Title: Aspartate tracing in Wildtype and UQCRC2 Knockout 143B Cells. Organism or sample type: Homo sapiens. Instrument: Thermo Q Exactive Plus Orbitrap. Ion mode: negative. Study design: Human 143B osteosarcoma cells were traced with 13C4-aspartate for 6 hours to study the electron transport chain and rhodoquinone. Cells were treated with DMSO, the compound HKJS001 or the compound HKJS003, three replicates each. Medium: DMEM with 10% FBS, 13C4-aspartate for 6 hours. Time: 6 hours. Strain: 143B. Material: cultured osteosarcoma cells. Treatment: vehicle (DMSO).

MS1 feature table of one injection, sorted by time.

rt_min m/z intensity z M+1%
8.19 75.027 3.8e4 - -
8.19 292.055 3.8e4 - -
8.19 623.107 2.9e4 - -
8.21 154.868 1.8e5 - -
8.21 178.858 5.7e4 - -
8.21 118.056 4.4e4 - -
8.21 162.076 4.3e4 - -
8.21 88.003 4.0e4 - -
8.21 242.096 2.6e4 - -
8.21 229.082 2.4e4 - -
8.21 158.845 2.3e4 - -
8.22 403.194 4.5e4 1 14
8.22 336.021 3.5e4 - -
8.24 680.244 3.7e4 1 21
8.24 177.039 3.6e4 - -
8.24 164.071 2.9e4 - -
8.24 458.225 2.4e4 - -
8.26 196.053 1.3e5 - -
8.26 110.925 4.4e4 - -
8.26 96.921 3.8e4 - -
8.26 166.027 3.3e4 - -
8.26 182.856 3.2e4 - -
8.26 405.162 2.6e4 - -
8.26 170.828 2.3e4 - -
8.27 425.146 6.8e4 1 13
8.28 168.831 1.3e5 - -
8.28 128.891 7.9e4 - -
8.28 919.205 7.4e4 - -
8.28 198.953 6.6e4 - -
8.28 132.885 3.2e4 - -
8.29 330.919 2.8e4 - -
8.31 286.912 1.2e5 - -
8.31 319.006 1.1e5 1 13
8.31 258.982 1.1e5 - -
8.31 283.029 7.7e4 - -
8.31 154.946 7.1e4 - -
8.31 130.888 7.0e4 - -
8.31 258.921 6.1e4 - -
8.31 161.841 5.7e4 - -
8.31 312.908 5.5e4 1 33
8.31 159.844 4.8e4 - -
8.31 209.934 4.6e4 - -
8.31 108.901 3.6e4 - -
8.31 218.077 3.3e4 - -
8.31 233.924 3.1e4 - -
8.31 112.922 3.1e4 - -
8.31 356.016 3.0e4 - -
8.31 318.010 2.9e4 - -
8.31 318.041 2.6e4 - -
8.31 228.803 2.5e4 - -
8.31 246.956 2.2e4 - -
8.31 268.901 2.2e4 - -
8.31 232.924 1.9e5 - -
8.31 288.909 4.7e4 - -
8.33 187.071 1.7e5 - -
8.33 260.980 1.4e5 - -
8.33 245.043 1.3e5 1 11
8.33 136.862 1.2e5 - -
8.33 282.065 1.0e5 1 19
8.33 226.001 5.6e4 - -
8.33 105.018 5.1e4 - -
8.33 245.958 5.0e4 - -
8.33 347.059 4.8e4 - -
8.33 479.117 3.8e4 - -
8.33 189.076 3.8e4 - -
8.33 127.014 3.8e4 - -
8.33 197.054 3.6e4 - -
8.33 358.012 3.4e4 - -
8.33 247.954 3.1e4 - -
8.33 322.066 2.9e4 - -
8.33 211.931 2.7e4 - -
8.34 238.984 9.6e4 - -
8.34 418.112 8.2e4 - -
8.34 240.981 8.2e4 - -
8.34 272.935 4.0e4 - -
8.36 135.893 1.6e5 - -
8.36 170.832 1.1e5 - -
8.36 168.835 6.2e4 - -
8.36 361.007 6.1e4 1 16
8.36 172.829 5.3e4 - -
8.36 137.890 5.2e4 - -
8.36 420.109 3.9e4 - -
8.36 155.864 3.8e4 - -
8.36 180.087 3.8e4 - -
8.36 274.931 3.7e4 - -
8.36 261.055 3.6e4 - -
8.36 793.171 3.5e4 - -
8.36 215.055 3.4e4 - -
8.36 354.053 3.0e4 - -
8.36 404.014 3.0e4 - -
8.36 393.022 2.9e4 - -
8.36 299.024 2.8e4 - -
8.36 110.071 2.7e4 - -
8.36 232.101 2.4e4 - -
8.36 256.076 2.3e4 - -
8.36 318.076 8.4e4 - -
8.36 293.010 3.7e4 - -
8.36 274.086 3.0e4 - -
8.36 316.114 2.4e4 - -
8.36 598.014 2.3e4 - -
